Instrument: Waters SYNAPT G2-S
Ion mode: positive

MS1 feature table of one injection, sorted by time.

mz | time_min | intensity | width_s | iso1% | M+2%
790.641 | 12.30 | 5.0e2 | 13 | - | -
882.692 | 12.30 | 4.1e2 | 5 | - | -
615.579 | 12.30 | 3.6e2 | 17 | - | -
401.237 | 12.31 | 1.0e3 | 99 | - | -
539.381 | 12.31 | 1.0e3 | 9 | 40 | -
776.624 | 12.31 | 5.2e2 | 22 | - | -
720.522 | 12.31 | 4.5e2 | 48 | - | -
920.725 | 12.31 | 4.3e2 | 27 | - | -
702.536 | 12.31 | 4.0e2 | 15 | - | -
870.655 | 12.33 | 5.6e2 | 12 | - | -
326.378 | 12.33 | 5.0e2 | 52 | - | -
814.637 | 12.33 | 4.9e2 | 10 | - | -
818.669 | 12.35 | 7.5e2 | 48 | - | -
593.416 | 12.35 | 5.8e2 | 21 | - | -
901.719 | 12.35 | 4.9e2 | 16 | - | -
762.572 | 12.35 | 4.7e2 | 18 | - | -
734.537 | 12.35 | 3.7e2 | 25 | - | -
875.787 | 12.37 | 4.2e2 | 44 | - | -
291.141 | 12.37 | 3.9e2 | 21 | - | -
831.681 | 12.39 | 1.1e3 | 11 | - | -
810.754 | 12.39 | 1.0e3 | 5 | - | -
808.735 | 12.39 | 9.6e2 | 31 | - | -
794.719 | 12.39 | 9.1e2 | 34 | - | -
549.414 | 12.39 | 9.0e2 | 10 | - | -
848.769 | 12.39 | 7.9e2 | 15 | - | -
801.692 | 12.39 | 7.5e2 | 6 | - | -
787.584 | 12.39 | 7.2e2 | 25 | - | -
780.706 | 12.39 | 7.2e2 | 7 | - | -
667.452 | 12.39 | 6.1e2 | 11 | 67 | -
919.711 | 12.39 | 6.1e2 | 9 | - | -
533.313 | 12.39 | 5.8e2 | 14 | - | -
770.558 | 12.39 | 5.4e2 | 43 | - | -
804.661 | 12.39 | 5.4e2 | 19 | - | -
766.689 | 12.39 | 4.4e2 | 27 | - | -
335.124 | 12.39 | 4.2e2 | 17 | - | -
646.523 | 12.39 | 4.0e2 | 8 | - | -
813.695 | 12.39 | 4.0e2 | 51 | - | -
877.721 | 12.39 | 3.9e2 | 26 | - | -
684.576 | 12.39 | 3.8e2 | 25 | - | -
761.603 | 12.39 | 3.7e2 | 7 | - | -
